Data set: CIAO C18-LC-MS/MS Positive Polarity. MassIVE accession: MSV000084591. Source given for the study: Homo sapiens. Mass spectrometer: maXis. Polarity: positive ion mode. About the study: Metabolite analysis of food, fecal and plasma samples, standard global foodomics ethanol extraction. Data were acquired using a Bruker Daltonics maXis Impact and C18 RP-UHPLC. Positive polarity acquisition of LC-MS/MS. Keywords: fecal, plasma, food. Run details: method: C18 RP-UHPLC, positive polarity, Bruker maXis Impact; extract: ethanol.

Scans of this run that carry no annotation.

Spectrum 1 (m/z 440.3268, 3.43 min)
440.329:100  369.255:22  370.258:11  157.021:7  221.046:6  213.043:5  251.121:5  267.125:5  237.110:4  209.078:4
283.115:4  97.063:4  221.079:4  239.091:4

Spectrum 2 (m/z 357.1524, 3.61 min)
149.071:100  212.037:85  150.054:25  327.121:25  180.035:25  180.010:13  107.071:11  134.046:11  180.065:10  122.060:10
181.073:10  198.020:9  253.122:6  213.040:6  312.097:6  135.067:5  163.063:4  213.088:4  285.112:3  161.068:3
123.039:3  165.012:3

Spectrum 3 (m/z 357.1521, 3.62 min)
149.071:100  212.038:82  327.122:30  150.054:23  180.034:21  163.062:12  122.062:10  107.074:10  209.080:9  134.047:9
181.072:9  253.123:7  180.064:7  139.064:6  168.065:5  198.018:5  135.068:4  181.043:4  213.074:4  140.070:4
285.107:4  223.093:4  197.077:4  355.165:3  157.018:3  213.045:3  284.118:3  152.070:3

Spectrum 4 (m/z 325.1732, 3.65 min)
164.071:100  136.075:44  182.082:16  165.074:8  323.198:6  123.080:5  323.147:4  137.080:3  105.070:3  83.085:3

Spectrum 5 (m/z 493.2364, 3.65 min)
493.237:100  475.227:40  476.232:27  431.239:15  267.120:9  237.108:9  432.239:7  437.229:6  279.117:5  293.133:5
239.125:4  143.081:4  209.075:4  251.123:4  136.075:4  279.083:4  328.194:4  306.103:4

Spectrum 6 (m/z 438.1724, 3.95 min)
438.174:100  420.160:97  167.050:60  149.038:41  139.055:34  228.106:22  168.053:22  374.249:22  421.164:22  240.102:19
267.121:18  151.053:16  175.055:12  249.162:11  195.098:11  193.063:11  139.005:10  372.238:9  193.083:9  181.064:8
169.082:8  208.108:8  125.058:8  268.117:8  351.132:7  250.163:7  211.093:6  253.140:6

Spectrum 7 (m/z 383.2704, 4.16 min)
383.269:100  175.124:4  365.258:2  223.094:1  209.077:1  123.041:1  181.085:1  381.189:1  195.097:1  176.127:1
179.104:1  366.263:1  97.064:1  164.131:1  258.155:1  253.106:1  181.044:1  237.107:1  219.093:1  165.051:1
225.079:1  99.079:1  226.967:1  183.060:1  175.073:1

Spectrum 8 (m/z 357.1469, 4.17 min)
253.096:100  271.109:38  254.101:27  123.080:14  209.078:13  137.056:11  225.105:10  123.040:10  139.072:10  181.079:9
209.107:9  99.043:7  139.005:7  145.102:6  139.047:6  173.130:6  197.079:6  161.066:5  169.013:5  197.115:5
339.074:5  212.109:5  283.114:5

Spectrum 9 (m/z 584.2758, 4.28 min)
303.098:100  267.076:57  558.018:46  285.086:39  267.120:23  304.099:22  209.076:22  341.160:16  269.137:14  295.114:12
313.158:12  84.081:12  386.167:11  223.089:11  329.154:10  268.074:10  211.093:10  559.022:9  286.093:8  325.153:8
323.145:8  137.095:8  197.047:8  197.078:8  195.124:8  342.158:8  255.121:8  327.147:8

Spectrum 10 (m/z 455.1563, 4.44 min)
207.092:100  223.086:75  192.079:21  180.081:20  208.093:13  224.090:12  235.097:12  251.093:11  239.082:10  190.065:9
209.077:8  196.076:8  206.083:8  178.075:8  183.033:7  193.081:6  222.078:6  191.071:5  181.083:5  194.069:5
353.140:4  308.117:4  181.065:4  123.041:4  205.076:4  274.095:4  391.124:3  330.180:3

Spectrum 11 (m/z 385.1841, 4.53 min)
301.119:100  383.270:46  251.082:29  225.102:20  257.129:17  302.127:12  181.085:10  123.079:9  179.063:8  165.088:8
255.120:8  125.057:7  123.039:7  195.094:6  197.080:6  223.090:5  183.057:5  119.084:5  295.154:5  255.157:5
143.082:5  257.080:4  157.097:4  327.149:4  109.065:4  111.044:4  125.019:4  171.073:4

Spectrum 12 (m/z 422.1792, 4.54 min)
207.092:100  422.177:39  208.095:19  167.050:16  151.055:15  180.081:15  206.083:13  235.096:7  190.064:6  205.077:5
187.108:5  192.072:3  153.070:3

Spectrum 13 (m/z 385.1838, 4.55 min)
301.118:100  257.129:24  251.082:19  225.101:12  302.123:9  223.089:6  255.119:6  383.269:5  123.041:5  181.083:3
252.084:3

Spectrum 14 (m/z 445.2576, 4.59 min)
430.330:100  273.223:25  161.132:18  431.333:14  428.316:10  123.041:10  383.303:7  255.211:7  156.100:6  274.223:4
398.342:4  426.301:4  147.116:4  181.083:4  271.207:3  123.080:3  401.305:3

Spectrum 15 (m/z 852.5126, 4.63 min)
852.510:100  430.330:14  448.341:7  431.335:4  255.122:1  477.233:1  503.267:1  271.114:1  399.199:1  449.344:1
445.209:1  269.140:1  475.216:1  415.192:1  197.081:1  471.227:1  525.243:1  849.425:1  237.108:1  403.198:1
181.081:1  371.158:1  415.229:1  329.150:1  531.252:1  307.154:1  285.130:1  442.821:1

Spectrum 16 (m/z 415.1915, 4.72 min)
343.128:100  299.139:95  225.103:35  344.133:29  255.119:17  300.146:16  209.077:14  123.041:10  137.095:9  267.118:9
223.094:8  301.144:8  123.079:8  226.086:8  111.044:8  311.100:7  253.108:7  137.057:7  169.085:7  193.084:7
415.190:7  283.112:7  139.074:6  179.065:6  179.111:6  269.090:6  183.062:5  257.129:5

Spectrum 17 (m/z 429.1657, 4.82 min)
343.129:100  299.139:49  344.131:21  225.102:16  267.114:11  300.142:9  128.071:8  283.111:7  223.095:6  123.041:5
240.102:4  301.118:4  325.117:4  269.092:4  209.078:4  273.226:3  345.136:3  311.103:3  251.090:3

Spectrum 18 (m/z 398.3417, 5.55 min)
398.342:100  98.097:1

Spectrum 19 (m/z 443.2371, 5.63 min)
208.094:100  207.091:96  191.069:42  181.084:42  180.081:41  190.065:29  209.098:28  236.101:22  192.071:17  235.099:17
179.080:16  193.072:15  206.083:15  178.078:13  153.068:8  154.073:8  237.105:8  205.056:7  182.088:7  197.079:6
123.044:5  183.063:5  123.080:4  155.077:4  255.121:4  210.098:3

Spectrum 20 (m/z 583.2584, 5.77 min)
583.255:100  297.124:96  298.127:22  558.015:20  209.078:14  123.039:14  299.139:13  193.083:12  223.093:11  181.084:10
269.132:9  309.134:9  295.114:8  137.059:8  267.116:8  195.102:8  235.132:7  251.124:7  253.140:7  169.085:7
139.076:6  255.122:6  251.086:6  335.186:5  235.097:5  581.283:5  265.105:5  323.150:5

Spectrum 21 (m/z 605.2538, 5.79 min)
480.166:100  330.097:51  481.171:28  123.042:12  605.247:11  197.079:10  331.104:9  137.058:8  209.076:7  123.079:7
181.085:7  329.159:7  255.120:6  283.115:6  211.091:6  193.081:5  195.098:5  192.081:5  237.110:5  99.045:5
179.065:4  267.123:4  179.106:4  109.062:4  126.093:4  139.005:4  479.159:4  277.217:3

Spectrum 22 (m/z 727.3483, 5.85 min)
180.102:100  207.092:38  423.172:19  377.152:12  181.105:10  235.098:9  405.161:8  192.081:8  123.042:7  171.068:7
424.177:6  425.171:5  193.085:5  208.096:4  209.078:4  305.186:4  223.095:4  126.091:4  406.163:4  179.065:3
137.057:3  329.157:3  407.155:3  379.149:3

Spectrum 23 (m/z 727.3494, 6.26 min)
180.102:100  207.092:43  405.160:32  377.153:21  437.195:12  379.151:12  423.168:11  407.155:11  235.099:10  406.164:10
179.068:6  123.041:6  208.095:6  181.103:6  137.059:6  305.183:6  181.082:6  192.081:5  209.079:5  378.155:5
237.111:5  424.173:5  425.168:4  397.189:4  193.087:4  197.080:4  438.197:4  171.067:4

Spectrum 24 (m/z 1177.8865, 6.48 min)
357.279:100  358.282:27  375.289:16  785.591:9  339.269:5  786.595:5  376.290:4

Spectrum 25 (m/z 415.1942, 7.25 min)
207.091:100  208.094:20  192.080:17  180.082:14  255.119:12  171.068:12  206.085:12  209.078:12  123.043:12  178.077:9
258.100:9  341.176:7  119.083:7  190.066:6  223.092:6  193.085:6  251.086:5  377.152:5  111.080:5  235.100:5
333.117:4  135.116:4  121.100:4  191.064:4  283.118:4  109.066:4  210.086:4  181.087:4

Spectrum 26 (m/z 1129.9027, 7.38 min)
359.295:100  360.298:26  341.285:14  323.274:4  342.287:3  361.301:3

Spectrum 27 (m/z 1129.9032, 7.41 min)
359.295:100  360.299:26  341.284:15  323.275:5  342.288:4  149.132:4  195.138:3  361.302:3  263.202:3

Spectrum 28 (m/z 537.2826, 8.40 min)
537.286:100  509.292:43  437.270:10  123.041:9  181.085:8  522.265:8  510.296:6  123.079:6  193.082:5  279.118:5
508.244:5  295.117:4  267.121:4  307.113:4  293.139:4  179.105:4  237.109:4  449.232:3  197.080:3  364.175:3
195.099:3  209.081:3  137.057:3  97.062:3  436.261:3  111.079:3  251.122:3  177.089:3

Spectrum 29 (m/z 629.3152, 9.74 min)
329.157:100  123.041:69  181.084:66  255.122:57  209.077:47  341.158:45  123.079:43  197.079:42  137.058:40  195.099:39
313.161:37  193.083:34  237.109:32  325.163:31  267.119:30  323.151:29  211.093:28  251.125:27  183.063:23  327.140:23
271.117:22  223.093:21  97.065:21  311.148:20  387.203:19  235.132:19  165.089:18  269.136:18

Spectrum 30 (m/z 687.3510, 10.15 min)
329.156:100  255.121:93  123.041:74  197.078:67  137.057:66  209.079:64  181.084:49  123.079:45  387.198:43  385.182:42
195.097:39  325.164:37  183.062:35  237.108:34  341.156:33  343.173:32  193.084:32  369.189:31  403.192:30  295.154:29
383.166:29  253.104:29  179.105:28  267.118:28  251.125:27  323.145:27  685.339:25  381.187:24

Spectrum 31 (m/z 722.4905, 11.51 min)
551.329:100  495.266:92  607.392:92  663.453:66  608.395:43  552.331:40  496.270:28  664.456:26  439.206:19  685.436:18
609.396:7  123.080:7  553.337:7  123.041:6  665.458:6  440.208:6  497.276:6  255.119:5  686.436:4  137.058:4
197.077:4  387.198:4  385.185:4  237.110:3  253.140:3

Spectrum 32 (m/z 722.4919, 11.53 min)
551.329:100  607.391:93  495.267:84  663.454:63  608.394:38  552.333:34  664.456:29  496.269:24  439.203:18  685.438:17
553.336:8  609.397:8  497.271:6  665.460:6  686.441:5  440.205:3  329.159:3  123.081:3

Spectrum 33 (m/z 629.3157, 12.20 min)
329.157:100  255.120:45  123.041:40  313.161:39  137.057:33  181.082:32  209.078:29  197.076:27  325.163:24  183.063:22
369.187:18  193.082:17  323.146:17  341.158:16  309.134:16  330.161:15  123.079:15  325.126:14  124.086:14  265.141:14
195.099:14  211.093:13  311.149:13  343.172:13  381.189:12  207.100:12  387.195:11  627.331:11

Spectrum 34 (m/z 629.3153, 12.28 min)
329.158:100  313.163:47  197.078:45  209.079:40  123.040:39  255.121:39  311.147:35  137.057:34  181.082:30  341.156:27
193.084:25  627.335:21  195.099:20  369.186:19  323.145:19  183.062:19  325.160:19  295.149:17  629.316:16  223.093:16
627.528:16  327.143:15  237.109:15  293.138:15  253.105:15  297.129:14  309.166:14  177.087:14

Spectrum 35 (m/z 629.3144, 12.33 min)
329.157:100  255.119:69  123.041:58  181.084:56  313.159:47  137.056:41  197.078:35  323.145:35  325.161:34  237.111:28
209.077:27  183.062:26  253.103:24  311.146:24  627.339:24  193.085:22  295.152:21  369.188:21  341.157:21  343.170:20
195.099:19  629.315:19  267.121:18  179.070:18  327.138:17  123.080:16  330.160:16  293.135:16

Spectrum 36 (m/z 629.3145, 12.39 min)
329.157:100  255.120:68  181.083:62  123.040:57  137.057:48  209.078:42  313.162:39  195.098:36  197.078:34  325.162:30
341.158:23  211.092:23  295.151:23  311.146:22  237.109:22  343.171:22  183.063:21  629.312:20  627.327:20  369.188:19
223.093:19  221.113:19  330.162:18  309.167:18  267.119:17  251.124:17  235.131:17  253.142:17

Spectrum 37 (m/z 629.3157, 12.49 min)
329.157:100  123.041:57  209.078:42  181.083:42  237.110:41  255.121:39  137.056:32  195.099:32  313.162:30  341.158:30
183.063:26  197.079:25  311.146:23  295.152:23  627.323:21  325.164:19  323.148:19  309.131:18  251.126:15  343.173:15
369.189:15  330.159:14  267.119:14  283.113:14  193.084:13  269.135:13  281.135:12  627.510:12

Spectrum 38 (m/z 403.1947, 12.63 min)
255.120:100  123.041:55  197.078:50  403.194:27  183.065:24  137.056:23  181.084:22  179.069:18  271.113:17  347.254:12
401.177:11  97.065:11  211.096:11  121.063:10  139.077:10  317.210:9  193.081:9  138.064:9  253.141:9  197.116:8
277.141:8  165.055:8  256.122:8  151.072:8  329.154:8  123.082:7  219.098:7  179.101:7

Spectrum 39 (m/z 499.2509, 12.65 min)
123.041:100  255.121:70  181.083:57  137.056:51  209.078:46  197.078:45  195.100:42  237.111:41  179.069:40  223.094:37
295.151:36  251.127:30  235.128:30  253.104:29  267.119:29  177.089:28  499.254:27  179.104:27  183.063:26  497.235:24
497.269:24  237.148:23  123.081:21  325.163:21  221.112:20  265.104:20  309.129:19  253.138:19

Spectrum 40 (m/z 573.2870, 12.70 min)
123.041:100  329.158:99  197.078:77  181.083:72  255.121:54  137.058:50  195.100:50  313.162:45  267.120:41  209.079:38
179.104:30  223.094:29  239.126:26  311.150:26  237.110:26  325.162:26  211.093:24  573.286:24  193.083:24  269.137:23
327.140:21  571.300:21  183.061:21  221.115:20  330.160:19  253.104:19  235.131:18  177.088:18

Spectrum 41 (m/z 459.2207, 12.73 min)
123.041:100  255.121:76  197.079:57  181.083:57  183.063:55  137.055:46  269.135:40  121.061:26  195.097:26  457.241:25
165.052:23  329.155:23  209.077:22  239.091:22  193.083:22  237.109:22  138.064:21  223.092:20  211.094:20  179.105:16
325.161:16  253.100:16  125.020:15  177.089:15  313.159:15  198.085:14  237.147:14  205.084:13

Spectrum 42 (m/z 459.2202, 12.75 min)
255.121:100  123.042:97  183.063:70  197.078:62  137.057:56  181.083:55  269.133:54  237.109:42  209.078:39  329.158:39
193.084:34  165.051:32  121.062:29  195.101:28  223.094:26  125.020:25  457.237:24  253.142:23  457.325:22  253.105:22
179.070:21  211.094:20  267.119:19  122.037:18  163.074:17  124.046:17  165.087:17  207.100:17

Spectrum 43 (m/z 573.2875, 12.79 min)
181.082:100  123.041:96  329.157:96  195.099:55  255.119:51  197.077:51  137.057:48  209.078:40  269.136:34  313.161:34
267.121:32  325.163:32  235.131:31  183.064:27  311.145:27  179.068:24  237.110:23  573.286:23  251.124:23  295.149:22
253.142:22  239.089:22  165.051:22  571.286:22  323.146:21  571.505:21  121.061:21  211.093:20

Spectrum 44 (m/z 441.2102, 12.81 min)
123.041:100  183.062:60  237.109:58  181.082:52  209.077:50  251.126:49  255.121:47  223.093:45  177.089:42  195.100:36
193.083:35  179.068:34  197.079:33  121.061:31  237.144:30  235.130:29  283.114:27  295.147:27  439.224:26  137.057:26
311.146:24  163.071:24  267.121:23  239.086:21  251.091:20  221.114:18  279.118:17  179.104:16

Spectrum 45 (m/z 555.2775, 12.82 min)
123.041:100  181.083:81  209.078:62  237.112:47  197.079:47  137.056:46  193.082:41  313.164:40  255.120:39  295.115:38
195.099:37  251.125:35  177.090:34  221.114:32  267.122:32  223.094:28  235.130:28  179.068:27  329.159:27  295.152:27
265.105:26  121.064:25  309.128:25  311.148:24  179.106:24  281.137:24  297.127:23  253.105:23

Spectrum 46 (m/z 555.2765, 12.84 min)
123.041:100  181.083:68  237.109:60  295.151:50  195.100:46  197.078:43  209.078:41  255.121:38  313.162:36  223.093:34
235.129:30  137.056:30  553.292:28  177.090:27  311.148:26  309.167:26  267.118:25  211.093:25  295.114:25  253.102:24
555.274:23  251.125:23  309.132:23  193.084:22  239.088:20  265.105:20  179.067:20  183.064:19

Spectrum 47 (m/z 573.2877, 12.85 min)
329.157:100  123.041:97  181.084:72  255.120:65  137.057:58  197.078:55  209.078:53  195.098:43  313.162:40  237.111:35
235.132:30  573.287:29  267.120:28  269.137:27  571.299:26  295.153:26  571.468:26  223.093:24  311.148:24  183.061:23
253.142:23  325.162:22  309.166:22  177.090:21  251.124:21  571.504:20  253.106:20  221.117:20

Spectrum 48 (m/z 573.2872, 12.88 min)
329.156:100  255.120:91  123.041:90  197.079:89  181.082:72  137.058:61  313.160:54  195.099:52  209.079:47  267.118:39
573.286:37  237.111:32  211.094:31  239.125:31  295.151:31  239.088:29  223.094:29  179.069:28  177.088:28  183.062:27
235.132:27  253.141:27  269.137:27  571.461:26  325.162:25  251.124:25  327.138:25  283.113:24

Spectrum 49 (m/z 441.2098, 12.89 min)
123.041:100  237.110:63  255.120:62  181.083:46  197.078:45  209.078:45  251.125:35  223.093:32  193.084:31  137.057:31
179.066:31  121.062:26  439.234:26  183.062:24  177.088:22  235.131:20  237.146:19  221.115:18  179.104:18  195.097:18
253.139:17  267.119:16  295.150:16  207.101:15  163.074:15  311.145:15  251.091:13  225.074:13

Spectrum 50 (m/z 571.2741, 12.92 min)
123.041:100  329.158:81  181.084:63  195.100:56  197.079:51  209.079:51  313.164:50  255.120:42  137.056:38  223.095:38
267.118:37  237.110:35  183.062:32  569.293:31  253.106:30  253.141:28  179.069:28  325.164:26  193.084:24  571.280:22
235.131:18  221.118:18  179.103:17  325.122:17  297.129:16  569.253:16  295.148:16  311.148:16

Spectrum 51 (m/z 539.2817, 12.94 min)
123.041:100  237.110:75  295.152:70  209.079:69  193.083:67  181.083:67  295.115:59  539.287:57  235.130:44  195.100:43
255.121:43  223.094:41  197.078:40  537.271:38  279.119:38  293.174:37  263.124:37  251.125:36  137.058:35  307.152:33
179.067:33  179.105:33  121.063:31  309.132:31  293.135:31  283.117:31  277.141:29  267.122:29
